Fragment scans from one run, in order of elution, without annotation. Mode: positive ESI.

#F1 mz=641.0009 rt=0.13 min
602.0262:100 82.9454:62 604.0197:61 464.8246:59 432.9303:58 566.6976:54 306.8810:53 298.8756:51 310.7726:51 95.9213:50 430.8078:50 369.1924:49 307.9684:48 440.8372:48 215.2112:46 538.0786:45 523.1555:44 406.0137:44 582.0157:44 597.9670:44 595.4808:43 296.9987:42 318.0052:42 351.9581:42 635.9980:42 518.8087:41 459.8705:40 560.7365:40 584.0972:40 334.0049:39 425.2014:39 532.7474:39 575.1285:39 491.9265:38 502.8815:38 617.9696:38

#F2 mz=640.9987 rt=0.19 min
602.0204:100 637.9562:44 175.0398:34 99.9937:31 227.9036:29 301.2067:29 125.9961:28 358.0105:28 515.5718:27 312.9315:26 603.0159:26 322.8945:25 594.7872:25 430.6830:23 267.1482:21 326.8322:21 174.8715:20 186.9634:20 191.9568:20 562.9699:20 638.3262:20 271.0417:20 393.9681:20 548.7086:19 582.0618:19 509.8956:19 295.3360:18 343.9486:18 525.8689:18 336.2756:17 607.5571:17 486.7244:17 584.7891:17 603.1308:17 363.0343:17 406.8271:16

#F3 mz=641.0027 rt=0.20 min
602.0198:100 637.9648:35 308.2476:20 604.0002:20 513.3310:19 244.9216:19 254.9569:19 359.2567:18 582.0067:18 363.1480:18 558.8976:18 602.0725:18 420.8023:18 521.9911:17 394.7927:17 432.9676:17 518.0394:17 533.3395:17 123.9893:16 196.8627:16 309.9006:16 411.1731:16 531.8165:16 393.9794:16 478.0062:16 392.8242:16 483.8387:16 617.9598:16 290.0952:15 443.3954:15 297.1670:14 329.9469:14 486.8693:14 564.0082:14 591.9739:14 603.0219:14

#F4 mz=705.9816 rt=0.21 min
644.0078:100 705.9760:28 602.0257:28 622.0209:24 645.0176:24 582.0064:18 82.9473:18 603.0347:17 518.9583:15 249.9036:14 562.2393:13 667.1212:13 288.1448:12 520.0185:12 522.0286:12 665.4638:12 482.9427:12 427.8413:11 434.0189:11 626.6877:11 484.8099:11 442.9811:11 433.1413:10 102.9714:10 474.8036:10 455.9783:10 550.5683:10 593.9489:10 488.1904:9 299.9730:9 449.8018:9 513.7680:9 600.0203:9 187.0803:9 458.0394:9 482.0214:9

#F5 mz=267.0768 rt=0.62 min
120.0813:100 166.0865:31 100.0766:28 107.0499:27 121.0841:22 203.0790:20 176.0552:17 136.0787:16 113.0707:11 211.1439:11 183.1487:11 131.0460:11 267.0800:11 199.0581:10 110.0460:9 102.0491:8 96.0848:8 110.0732:8 103.0553:8 166.1334:8 238.9319:8 149.0059:7 81.0392:7 122.0652:7 125.0717:7 141.1130:7 101.0199:7 159.0381:7 125.0561:7 211.1104:7 99.0694:7 119.0524:7 132.9026:7 93.0682:6 98.0590:6 122.0907:6

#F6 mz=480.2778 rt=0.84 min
250.1155:100 253.1517:85 254.1537:13 251.1298:13 154.0847:7 188.0716:6

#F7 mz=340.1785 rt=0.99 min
110.0724:100 155.0932:60 323.1452:37 249.0958:32 305.1339:29 288.1085:28 266.1242:27 188.0704:19 287.1241:15 221.1006:13 176.0789:11 111.0756:11 244.1264:10 248.1111:10 282.1440:9 147.0771:9 171.1121:9 138.0665:9 130.0498:8 186.0882:7 189.0730:7 146.0609:7 113.0714:6 118.0675:6 306.1226:6 232.1151:6 271.0824:6 141.0842:5 153.0698:5 227.1001:5 253.1669:5 280.1494:5 141.0678:5 199.1049:5 223.0826:5 249.1361:5

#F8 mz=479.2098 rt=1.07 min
251.0991:100 252.1019:16 250.1167:12 183.1132:12 152.0350:9 189.0741:7 110.0720:6 136.0771:5 252.1356:5 253.1131:5 408.1924:5 188.0720:5 334.1485:5 249.0905:4 275.0893:4 270.1107:4

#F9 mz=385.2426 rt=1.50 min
183.1509:100 211.1431:65 229.1537:43 207.1473:33 286.1771:32 187.1072:31 184.1547:29 335.0865:26 145.0951:22 173.1294:21 317.0783:21 189.1252:21 261.1270:18 131.0799:17 169.1351:17 208.1483:16 197.1289:16 136.0764:13 260.1087:13 288.1997:12 114.0919:12 130.8664:12 129.0806:12 173.0896:12 165.1106:12 191.0654:12 227.0700:12 251.1273:12 229.0513:11 245.0811:11 340.1590:11 232.1364:11 156.0789:11 208.1113:11 86.0985:11 164.1065:11

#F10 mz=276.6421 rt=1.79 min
110.0723:100 185.0928:21 130.0630:18 139.0877:17 120.0820:14 167.0846:13 140.0048:12 229.1140:10 233.1326:9 80.9516:9 201.0499:9 151.1247:8 84.0450:8 138.0646:8 160.0522:8 82.0552:8 93.0653:8 130.0331:7 71.9724:7 126.0697:7 93.0446:7 112.1327:7 50.0259:7 96.0478:7 245.0438:7 129.0737:6 128.0716:6 226.0586:6 136.0585:6 211.0986:6 131.0688:6 171.0415:6 223.1560:6 231.1022:6 158.0845:6 190.1323:6

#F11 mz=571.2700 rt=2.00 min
187.1082:100 268.0910:30 286.1039:27 240.0923:22 185.0554:16 188.1121:13 331.1661:13 428.2136:11 234.1091:11 269.0911:9 328.2206:9 258.1084:9 197.1262:8 287.1045:8 339.1653:8 145.0913:8 217.0873:8 312.1494:8 230.1077:8 245.1295:8 367.1595:7 232.1231:7 116.0707:7 217.1327:7 324.9478:7 213.1541:6 244.1701:6 104.9331:6 166.0811:6 185.1665:6 360.1666:6 436.8598:6 147.0841:6 187.1389:6 231.1137:6 455.2341:6

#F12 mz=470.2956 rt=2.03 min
183.1491:100 211.1439:68 260.1616:27 130.0496:25 167.0766:22 217.1136:22 470.3003:21 197.1318:20 269.0901:20 357.2126:19 155.0820:19 227.1392:18 243.1330:15 147.0772:14 114.0905:14 183.1073:14 279.1322:14 213.1716:13 94.9347:13 150.0536:13 210.0829:13 214.1333:13 221.0829:13 226.1621:13 413.1663:13 340.1872:12 175.0659:12 311.0386:12 107.1150:12 229.1566:12 110.0710:12 258.0224:12 225.1181:11 246.1559:11 307.2115:11 330.0923:11

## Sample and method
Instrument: maxis
Preparation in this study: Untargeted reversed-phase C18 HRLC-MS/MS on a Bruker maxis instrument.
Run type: medium control
Medium: CA-MHB
Data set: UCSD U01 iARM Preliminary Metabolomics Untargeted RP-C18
